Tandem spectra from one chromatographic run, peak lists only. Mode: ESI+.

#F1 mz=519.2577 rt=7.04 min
MZ, height
519.2598, 100
184.8676, 20
517.3667, 10
516.4396, 8
517.4224, 7
517.3102, 6
516.2917, 6
517.2618, 5
221.0951, 5
80.9156, 5
235.1293, 5

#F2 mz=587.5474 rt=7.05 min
MZ, height
587.5480, 100
519.2578, 5
585.4385, 4
558.0143, 3
585.5189, 3
209.0607, 3
90.9449, 2
497.2801, 2
197.0584, 2
584.2967, 2
255.2157, 1

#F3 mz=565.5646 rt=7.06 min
MZ, height
282.2653, 100
310.2981, 84
311.3015, 27
283.2666, 19
299.2937, 15
327.3231, 10
281.2793, 10
309.3206, 8
312.3032, 7
300.2966, 7
328.3324, 6
209.0612, 6
284.2791, 5
184.8678, 4
563.3606, 4
309.1260, 4

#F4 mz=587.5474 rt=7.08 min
MZ, height
587.5486, 100
585.4399, 5
558.0087, 3
184.8675, 2
519.2563, 2
520.2661, 2
158.9389, 1
235.1096, 1
137.0320, 1
585.5504, 1
176.9862, 1

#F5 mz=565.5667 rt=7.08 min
MZ, height
310.2994, 100
282.2661, 90
283.2662, 24
311.3000, 22
309.3155, 16
299.2952, 15
281.2802, 13
327.3263, 13
284.2806, 12
184.8681, 9
312.3109, 8
267.2575, 6
300.2939, 5
563.3156, 5
158.9408, 4
562.3969, 4

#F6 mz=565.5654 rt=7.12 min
MZ, height
310.2993, 100
282.2664, 89
311.3010, 28
281.2810, 24
327.3246, 21
283.2687, 21
309.3170, 18
299.2940, 17
563.3735, 7
284.2788, 7
312.3101, 5
184.8692, 5
563.2947, 4
300.2967, 4

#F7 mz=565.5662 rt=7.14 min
MZ, height
310.2990, 100
282.2652, 99
311.3023, 28
283.2691, 21
327.3274, 18
281.2827, 18
299.2930, 15
309.3161, 11
284.2802, 9
312.3073, 9
563.3271, 6
300.2962, 6
184.8671, 6
565.5699, 5
562.4061, 4

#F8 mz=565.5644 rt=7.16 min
MZ, height
282.2657, 100
310.2995, 83
311.3033, 36
281.2814, 17
309.3163, 17
327.3267, 15
283.2665, 15
299.2925, 15
284.2806, 7
312.3134, 7
300.2950, 5
328.3296, 4

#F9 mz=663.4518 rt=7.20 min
MZ, height
495.2638, 100
551.3284, 57
496.2712, 36
439.1994, 34
552.3286, 34
311.2852, 24
607.3883, 23
283.2501, 18
608.3944, 12
661.3547, 11
497.2657, 10
661.5571, 8
284.7986, 7
440.2003, 7
661.4767, 6
383.1300, 6
128.9269, 5
601.5214, 5
660.5322, 5
369.1730, 5

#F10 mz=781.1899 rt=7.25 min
MZ, height
781.1911, 100
355.0582, 7
357.0592, 5
116.1147, 5
356.0607, 4
299.0533, 3
284.9944, 2
301.0458, 2
360.0205, 2
200.9324, 2
371.0937, 2
358.0558, 2
359.0626, 2
372.0872, 2
73.0129, 2
285.9952, 2
124.0617, 2
283.2531, 1
349.0721, 1
359.0138, 1

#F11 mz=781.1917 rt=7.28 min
MZ, height
781.1918, 100
116.1144, 6
355.0598, 4
356.0609, 3
124.0597, 2
357.0589, 2
373.0895, 2
359.0200, 2
777.5862, 2
284.9991, 2
122.0680, 2
225.0298, 2
299.0479, 2
372.0879, 2
266.9844, 2
360.0240, 2
779.3254, 1
286.9972, 1
342.0066, 1
371.0896, 1
778.5587, 1
778.6398, 1
340.3064, 1

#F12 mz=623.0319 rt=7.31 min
MZ, height
540.0032, 100
623.0312, 100
477.9842, 46
558.0145, 41
475.9899, 28
455.9812, 26
393.9638, 24
413.9710, 17
415.9632, 16
331.9434, 14
351.9493, 14
541.0064, 9
457.9744, 8
289.9302, 8
353.9456, 7
269.9226, 7
391.9709, 6
478.9879, 6
329.9442, 5
287.9326, 5
125.9637, 5
247.9166, 5
416.9568, 5
245.9210, 5
333.9387, 5
373.9566, 4
395.9603, 4
559.0148, 4

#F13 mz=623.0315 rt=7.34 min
MZ, height
540.0027, 100
623.0324, 87
558.0142, 31
477.9845, 31
393.9632, 22
455.9819, 20
475.9911, 19
413.9689, 16
331.9436, 12
415.9632, 12
541.0069, 9
289.9300, 9
351.9507, 7
457.9713, 5
353.9451, 5
478.9883, 4
125.9639, 4

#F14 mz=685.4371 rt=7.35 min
MZ, height
685.4373, 100
311.2834, 1

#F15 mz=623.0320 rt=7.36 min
MZ, height
623.0319, 100
540.0031, 99
558.0155, 35
477.9854, 30
475.9891, 22
393.9646, 19
455.9826, 18
415.9648, 16
331.9446, 13
413.9703, 13
541.0067, 12
351.9496, 9
289.9312, 8
329.9492, 7
457.9762, 6
395.9623, 5
287.9338, 5
311.9337, 5
291.9225, 4
478.9942, 4

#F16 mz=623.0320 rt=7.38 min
MZ, height
540.0038, 100
623.0302, 84
477.9830, 37
558.0154, 34
393.9637, 29
475.9891, 24
455.9847, 21
331.9433, 16
413.9685, 14
415.9681, 13
351.9540, 8
395.9572, 7
540.9996, 7
457.9764, 6
290.9142, 6
245.9200, 6
353.9460, 6
287.9333, 5
269.9236, 5
373.9544, 5
291.9250, 5
478.9839, 5
247.9201, 4

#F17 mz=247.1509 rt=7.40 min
MZ, height
124.0592, 100
148.0617, 32
107.0310, 12
165.0905, 8
125.0620, 6
83.0278, 5

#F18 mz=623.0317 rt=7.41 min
MZ, height
540.0047, 100
623.0315, 79
477.9875, 35
558.0150, 25
393.9622, 23
413.9700, 19
475.9895, 17
455.9830, 17
331.9446, 14
415.9630, 13
351.9514, 11
541.0012, 9
353.9445, 6
457.9821, 6
349.9579, 5
289.9301, 5
329.9473, 5
287.9353, 5
478.9787, 4
269.9238, 4
333.9365, 4
125.9641, 4

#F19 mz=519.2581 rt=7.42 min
MZ, height
519.2560, 100
517.3730, 12
184.8701, 5
177.0300, 4
158.9417, 4
104.9614, 4
325.1422, 3

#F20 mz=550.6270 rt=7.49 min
MZ, height
550.6254, 100
298.3378, 4
229.1364, 4
313.1737, 3
184.8699, 3
158.9431, 2
299.3407, 2
291.1401, 2
323.1358, 2
90.9446, 2
251.1518, 2
214.9476, 2
548.3359, 2
326.1938, 2
547.4110, 2
123.0139, 2
223.0758, 2
237.0950, 2
485.3544, 2
107.9394, 2
169.0243, 2
491.2503, 2
200.1158, 2
209.0658, 2

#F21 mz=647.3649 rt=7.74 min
MZ, height
647.3649, 100
90.9439, 3
226.9353, 3
158.9415, 2
645.4865, 2
645.3338, 2
107.9368, 2
645.4410, 2
579.4621, 2
644.5523, 1
207.9383, 1
252.8593, 1
123.0139, 1
165.0625, 1

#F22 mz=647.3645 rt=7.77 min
MZ, height
647.3654, 100
226.9348, 3
172.9585, 2
645.4973, 1
645.4587, 1
645.3528, 1
645.5471, 1
441.2850, 1
176.9910, 1
377.1776, 1
645.4144, 1
579.4418, 1
158.9416, 1
175.0099, 1
90.9461, 1

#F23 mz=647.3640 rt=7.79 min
MZ, height
647.3635, 100
608.4185, 5
158.9398, 2
645.4861, 2
226.9327, 2
609.4245, 2
645.5450, 2
240.9504, 1
441.2955, 1
645.3170, 1
172.9560, 1
90.9458, 1
200.9290, 1
184.8666, 1

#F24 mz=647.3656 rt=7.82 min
MZ, height
647.3652, 100
608.4154, 15
645.5468, 5
172.9598, 4
645.5071, 4
609.4219, 4
158.9390, 4
325.1461, 4
645.3829, 3
240.9484, 3
214.9478, 3
273.0142, 3
441.2835, 3
587.4937, 3
176.9904, 3
147.0951, 2
175.0097, 2

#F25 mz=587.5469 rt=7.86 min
MZ, height
587.5486, 100
519.2570, 38
520.2654, 9
585.5311, 6
585.4509, 5
183.0420, 4
437.1944, 4
584.5829, 3
90.9430, 3
474.3135, 2
291.1026, 2
584.4728, 2

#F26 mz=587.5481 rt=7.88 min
MZ, height
587.5492, 100
519.2590, 34
520.2627, 14
585.4524, 8
474.3121, 3
521.2737, 3
315.1745, 3
158.9391, 3
441.2117, 3
64.9417, 2
362.1779, 2
530.3703, 2
107.9374, 2
191.0092, 2
418.2429, 2

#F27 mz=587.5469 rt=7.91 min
MZ, height
587.5463, 100
519.2570, 35
520.2576, 13
585.4380, 8
585.4786, 6
475.3109, 5
530.3711, 4
474.3113, 4
158.9403, 3
521.2646, 3
184.8690, 3
132.9599, 3
585.5308, 3
90.9461, 2
231.0443, 2
209.0598, 2

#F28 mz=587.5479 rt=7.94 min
MZ, height
587.5471, 100
519.2590, 43
520.2631, 19
585.4511, 18
585.5179, 4
474.3089, 3
585.3824, 3
315.1850, 3
497.2653, 3
418.2451, 3
521.2687, 3
216.9056, 3
170.9415, 3
177.0277, 3
585.2462, 2
585.3293, 2
450.9940, 2
123.0151, 2
584.5942, 2

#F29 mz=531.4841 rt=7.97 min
MZ, height
531.4842, 100
158.9393, 8
529.3748, 7
529.4217, 7
90.9456, 6
226.9336, 6
529.2791, 6
529.3470, 5
172.9590, 4
209.0595, 4
181.0654, 4
184.9603, 4
132.9628, 3
179.0468, 3
255.1057, 3
287.1580, 3
203.0441, 3
231.0421, 3
393.2591, 3
463.2583, 3
182.8751, 3

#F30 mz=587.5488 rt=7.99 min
MZ, height
587.5477, 100
519.2587, 40
585.4467, 23
520.2611, 19
585.5187, 6
123.0138, 4
585.3358, 4
521.2609, 3
200.9343, 3
146.9764, 3
585.2768, 3
237.0885, 3
353.1487, 3
391.1967, 2
158.9408, 2
104.9642, 2
315.1796, 2

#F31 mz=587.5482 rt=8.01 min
MZ, height
587.5472, 100
519.2609, 43
585.4464, 34
520.2588, 12
176.9908, 5
200.9325, 4
90.9463, 4
217.0228, 4
240.9497, 3
123.0130, 3
158.9428, 3
497.2761, 3
584.3406, 3
315.1770, 3
231.0440, 3
498.2780, 2

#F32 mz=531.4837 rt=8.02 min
MZ, height
531.4835, 100
158.9418, 9
529.4557, 7
529.2662, 7
529.3998, 5
90.9442, 5
175.0097, 4
226.9323, 4
181.0630, 3
311.0827, 3

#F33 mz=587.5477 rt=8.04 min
MZ, height
587.5457, 100
519.2582, 36
520.2631, 19
585.4482, 17
585.5314, 6
172.9567, 5
177.0271, 4
176.9887, 4
521.2755, 4
184.8661, 3
371.1570, 3
90.9440, 3
315.1749, 3
240.9508, 3
226.9315, 3
132.9618, 3
64.9421, 2
80.9158, 2
158.9384, 2
485.3542, 2
437.1794, 2
497.2720, 2
585.2836, 2

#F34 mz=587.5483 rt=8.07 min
MZ, height
587.5460, 100
519.2595, 42
585.4492, 23
520.2597, 16
497.2742, 5
123.0142, 4
585.5141, 4
585.3150, 4
529.3946, 3
216.9024, 2
585.3955, 2
134.9767, 2
585.5939, 2
240.9478, 2
252.8568, 2
584.8074, 2

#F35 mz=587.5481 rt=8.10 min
MZ, height
587.5467, 100
519.2563, 37
585.4468, 33
520.2598, 8
158.9382, 5
250.0516, 4
200.9325, 4
172.9577, 4
191.0077, 3
90.9458, 3
240.9559, 3
237.0924, 3
497.2763, 3
175.0157, 3
283.1084, 2
517.3295, 2

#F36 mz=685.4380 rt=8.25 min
MZ, height
685.4376, 100
683.4235, 1

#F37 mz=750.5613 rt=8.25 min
MZ, height
88.0800, 100
685.4369, 85
686.4421, 25
158.9430, 8
240.9529, 8
226.9340, 7
687.4418, 7
172.9584, 5
747.6016, 5
711.3815, 4

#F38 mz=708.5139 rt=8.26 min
MZ, height
495.2630, 100
551.3256, 84
607.3918, 71
663.4515, 42
664.4583, 33
608.3937, 29
496.2664, 28
552.3278, 27
439.1978, 22
609.3945, 12
553.3351, 8
497.2697, 7
705.3776, 6
158.9404, 6
440.2022, 5
226.9346, 5
665.4684, 4

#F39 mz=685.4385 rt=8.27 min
MZ, height
685.4382, 100

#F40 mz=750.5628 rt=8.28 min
MZ, height
88.0802, 100
685.4373, 99
686.4425, 33
687.4406, 7
89.0839, 6
158.9390, 5
226.9384, 5

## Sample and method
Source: Staphylococcus sp.
MS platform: impact HD
Material: culture extract of skin isolate
Setting: human skin isolate
Extract: SPE HLB, 100% MeOH elution
Medium: TSB
Study: Human Skin Microbiome Isolates
Tags: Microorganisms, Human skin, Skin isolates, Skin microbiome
